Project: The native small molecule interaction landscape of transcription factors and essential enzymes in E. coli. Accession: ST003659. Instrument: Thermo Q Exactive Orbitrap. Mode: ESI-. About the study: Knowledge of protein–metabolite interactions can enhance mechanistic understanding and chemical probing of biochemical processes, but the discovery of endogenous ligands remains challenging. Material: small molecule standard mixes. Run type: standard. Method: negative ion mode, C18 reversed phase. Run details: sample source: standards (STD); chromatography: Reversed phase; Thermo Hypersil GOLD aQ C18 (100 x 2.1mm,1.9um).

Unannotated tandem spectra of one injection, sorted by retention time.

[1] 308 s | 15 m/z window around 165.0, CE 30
133.0:100|119.0:91|69.0:69|131.0:59|103.0:56
147.0:42|105.0:39|136.9:10|132.0:9|91.0:9
104.0:8|87.0:5|161.0:4

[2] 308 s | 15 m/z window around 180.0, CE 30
147.0:100|119.0:57|175.0:6

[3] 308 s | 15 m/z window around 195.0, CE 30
147.0:100|62.0:52|189.1:52|173.0:51|169.0:35
168.9:24|159.0:24|161.0:18|150.9:15|178.9:14
148.0:10|172.0:9|154.9:8|164.0:8|119.0:8
174.1:7|59.0:7|181.0:6|183.0:6|190.1:6
183.0:5|57.0:5|160.0:4|170.0:4|156.9:4

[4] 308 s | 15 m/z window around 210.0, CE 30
181.0:100|204.0:21|144.0:19|183.0:19|153.0:18
182.0:18|198.0:12|163.0:9|209.0:9|135.0:8
189.0:7|196.9:5

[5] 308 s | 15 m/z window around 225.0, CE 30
196.9:100|178.9:29|195.0:27|181.0:17|189.0:12
224.9:10|167.0:9|131.0:9|103.0:8|168.9:7
203.0:5|133.0:5|147.0:5|196.0:5|161.0:5
119.0:5|198.9:4|197.9:4|159.0:4|175.0:4

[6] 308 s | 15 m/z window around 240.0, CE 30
196.9:100|103.0:89|131.0:80|217.0:69|211.0:54
147.0:51|219.0:49|189.0:40|205.0:33|175.0:33
178.9:27|191.0:25|177.0:24|218.0:19|159.0:19
133.0:19|75.0:19|117.0:18|119.0:18|89.0:17
161.0:15|239.0:15|190.0:12|203.0:11|192.9:11
168.9:11|87.0:10|132.0:8|232.9:8|192.9:8
105.0:8|206.9:7|175.0:7|163.0:7|104.0:6
194.9:6

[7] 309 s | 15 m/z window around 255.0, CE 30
131.0:100|103.0:85|147.0:51|117.0:46|133.0:28
232.9:28|175.0:26|205.0:21|119.0:19|159.0:17
132.0:15|189.0:14|231.0:13|255.2:13|161.0:13
220.9:13|203.0:12|121.0:11|105.0:11|215.0:10
89.0:10|145.0:10|233.0:9|206.9:9|104.0:8
192.9:8|75.0:8|175.0:7|119.0:7|177.0:6
118.0:5|123.0:5|191.0:5|232.0:5|204.0:4
233.9:4

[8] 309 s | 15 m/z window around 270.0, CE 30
147.0:100|131.0:50|175.0:48|133.0:33|119.0:28
159.0:26|220.9:22|248.9:20|161.0:20|103.0:19
192.9:12|117.0:12|134.0:10|62.0:9|132.0:7
206.9:6|234.9:6|105.0:6|127.1:5|115.0:4

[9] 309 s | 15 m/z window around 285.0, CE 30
147.0:100|175.0:74|131.0:37|133.0:22|159.0:19
119.0:17|161.0:13|103.0:8|276.9:8|220.9:6
248.9:6|132.0:5

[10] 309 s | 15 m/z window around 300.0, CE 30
147.0:100|175.0:80|119.0:18

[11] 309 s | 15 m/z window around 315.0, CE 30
311.2:100|183.0:59|147.0:57|175.0:42|236.9:41
62.0:37|151.0:32|264.9:29|137.0:26|178.9:25
312.2:22|191.9:21|119.0:16|220.9:12|161.0:12
266.9:10|280.9:9|313.3:8|181.0:8|123.0:8
189.0:8|164.0:8|97.0:8|311.3:8|250.9:7
315.2:6|154.9:6|238.9:6|310.9:6|306.9:6
294.9:5|133.0:5|254.9:5|184.0:5|208.9:5
99.0:5

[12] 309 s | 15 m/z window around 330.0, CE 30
325.2:100|183.0:70|326.2:26|147.0:18|236.9:14
184.0:12|220.9:11|278.9:10|329.1:9|262.9:8
133.0:8|161.0:8|294.9:7|290.9:7|318.9:7
119.0:7|264.9:7|264.9:6|306.9:6|59.0:6
161.0:6|87.0:6|196.9:6|292.9:6|185.0:5
322.9:5|327.2:5|296.9:5|308.9:5|208.9:5
175.0:4|62.0:4|103.0:4|97.0:4|325.3:4
205.0:4

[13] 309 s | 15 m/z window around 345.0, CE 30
339.2:100|183.0:92|310.9:77|147.0:71|220.9:55
181.0:48|266.9:47|306.9:40|278.9:39|175.0:34
340.2:29|334.9:28|248.9:27|250.9:26|282.9:25
238.9:19|312.9:18|236.9:18|119.0:18|131.0:17
234.9:16|280.9:16|292.9:15|161.0:15|311.9:14
322.9:14|133.0:13|103.0:12|294.9:12|268.9:12
195.0:11|262.9:11|236.9:11|308.9:11|267.9:11
324.9:11

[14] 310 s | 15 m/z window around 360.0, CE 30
147.0:100|175.0:60|326.9:58|264.9:51|306.9:47
334.9:39|278.9:39|220.9:33|236.9:33|205.0:28
196.9:28|131.0:27|119.0:27|266.9:24|310.9:23
280.9:21|294.9:21|250.9:19|308.9:18|133.0:18
181.0:16|266.9:16|178.9:13|318.9:13|195.0:13
206.9:13|238.9:12|222.9:12|307.9:12|271.0:12
161.0:12|179.0:11|324.9:11|234.9:11|192.9:11
350.9:10

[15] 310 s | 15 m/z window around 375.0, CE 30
147.0:100|175.0:80|131.0:46|278.9:41|334.9:37
210.1:37|306.9:33|362.9:27|103.0:27|217.0:26
294.9:25|232.9:23|219.0:23|264.9:23|350.9:22
322.9:22|373.2:21|326.9:21|119.0:20|205.0:19
159.0:18|236.9:17|133.0:17|250.9:16|245.0:15
220.9:14|222.9:13|266.9:11|218.0:9|248.9:9
161.0:9|189.0:9|374.2:9|234.9:8|254.9:8
366.9:8

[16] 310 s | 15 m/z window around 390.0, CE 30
147.0:100|175.0:82|232.9:53|131.0:45|260.9:36
119.0:30|103.0:28|294.9:25|205.0:23|350.9:21
133.0:19|248.9:18|220.9:16|378.9:15|322.9:14
266.9:13|234.9:13|276.9:12|382.9:11|161.0:9
262.9:8|233.9:8|250.9:8|310.9:8|206.9:8
149.0:7|117.0:6|261.9:6|306.9:6|159.0:6
105.0:6|278.9:5|132.0:5|104.0:5|136.9:4
236.9:4

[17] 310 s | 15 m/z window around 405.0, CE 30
147.0:100|175.0:65|276.9:26|248.9:23|131.0:20
119.0:17|220.9:14|133.0:11|161.0:11|103.0:8
159.0:8|278.9:5|288.9:5

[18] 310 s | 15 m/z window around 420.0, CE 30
147.0:100|175.0:92|119.0:13|276.9:13|131.0:11
161.0:10|159.0:10|304.9:9|133.0:9|366.9:7
220.9:5|248.9:5|338.9:4|394.9:4

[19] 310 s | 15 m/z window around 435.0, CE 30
147.0:100|175.0:91|304.9:17|382.9:12|119.0:10
410.9:7|264.9:6|236.9:6|354.9:5|434.9:5
176.0:5|310.9:5

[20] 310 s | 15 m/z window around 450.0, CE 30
147.0:100|175.0:68|264.9:61|119.0:43|382.9:31
424.9:26|410.9:24|338.9:22|310.9:22|236.9:19
131.0:19|356.9:18|354.9:17|324.9:16|282.9:16
133.0:14|328.9:14|196.9:13|87.0:13|97.1:13
326.9:13|442.8:12|308.9:12|426.8:12|396.9:11
314.9:11|325.2:11|364.8:11|57.0:11|366.9:11
314.9:10|103.0:10|113.0:10|161.0:10|352.9:10
438.9:9

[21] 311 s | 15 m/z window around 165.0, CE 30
133.0:100|119.0:90|69.0:69|131.0:58|103.0:48
147.0:37|105.0:36|91.0:9|132.0:9|136.9:9
104.0:7|161.0:4

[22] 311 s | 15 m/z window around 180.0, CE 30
147.0:100|119.0:57|175.0:6

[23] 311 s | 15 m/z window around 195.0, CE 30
147.0:100|189.1:50|62.0:46|169.0:45|173.0:43
168.9:27|159.0:26|161.0:22|178.9:21|150.9:16
154.9:11|183.0:9|148.0:9|119.0:8|183.0:8
181.0:7|190.1:7|59.0:6|174.1:6|164.0:6
172.0:5|170.0:5|125.1:5|155.1:4|145.0:4
187.0:4

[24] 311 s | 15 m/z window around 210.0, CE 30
181.0:100|204.0:21|183.0:20|144.0:18|182.0:16
153.0:15|198.0:12|163.0:11|135.0:7|209.0:7
161.0:5|189.0:5|196.9:5

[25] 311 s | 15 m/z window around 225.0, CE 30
196.9:100|178.9:31|195.0:22|181.0:19|189.0:14
131.0:10|224.9:10|167.0:9|103.0:7|197.9:7
203.0:7|168.9:6|161.0:6|95.0:6|133.0:5
177.0:5|190.0:5|150.9:5|147.0:5|198.9:4
175.0:4

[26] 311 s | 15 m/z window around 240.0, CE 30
196.9:100|131.0:84|103.0:81|217.0:73|211.0:58
147.0:52|219.0:50|189.0:50|205.0:41|175.0:36
191.0:29|178.9:25|159.0:24|133.0:23|218.0:23
177.0:22|117.0:20|119.0:18|89.0:17|161.0:17
75.0:15|168.9:13|239.0:12|105.0:12|203.0:12
87.0:11|132.0:9|175.0:8|190.0:8|192.9:8
232.9:8|163.0:7|192.9:7|121.0:7|109.0:6
104.0:6

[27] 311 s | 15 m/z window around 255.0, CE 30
131.0:100|103.0:78|117.0:47|147.0:43|232.9:27
133.0:25|159.0:24|175.0:23|231.0:17|189.0:16
205.0:16|119.0:15|255.2:15|220.9:15|215.0:14
132.0:12|89.0:12|203.0:12|161.0:10|175.0:10
104.0:9|121.0:9|233.0:8|145.0:8|105.0:8
118.0:8|192.9:7|119.0:7|177.0:7|75.0:6
123.0:6|148.9:6|206.9:5|191.0:5|217.0:5
217.0:5

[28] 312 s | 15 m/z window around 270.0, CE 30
147.0:100|131.0:57|175.0:53|133.0:42|119.0:36
159.0:29|248.9:26|220.9:20|103.0:19|161.0:18
117.0:14|134.0:9|62.0:8|132.0:8|192.9:8
105.0:7|206.9:7|234.9:7|247.0:5|127.1:5
160.0:5|121.0:4

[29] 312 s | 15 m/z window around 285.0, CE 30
147.0:100|175.0:66|131.0:34|133.0:21|119.0:18
159.0:17|161.0:15|103.0:10|276.9:8|220.9:7
248.9:7|132.0:6

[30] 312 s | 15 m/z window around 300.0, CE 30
147.0:100|175.0:70|119.0:16
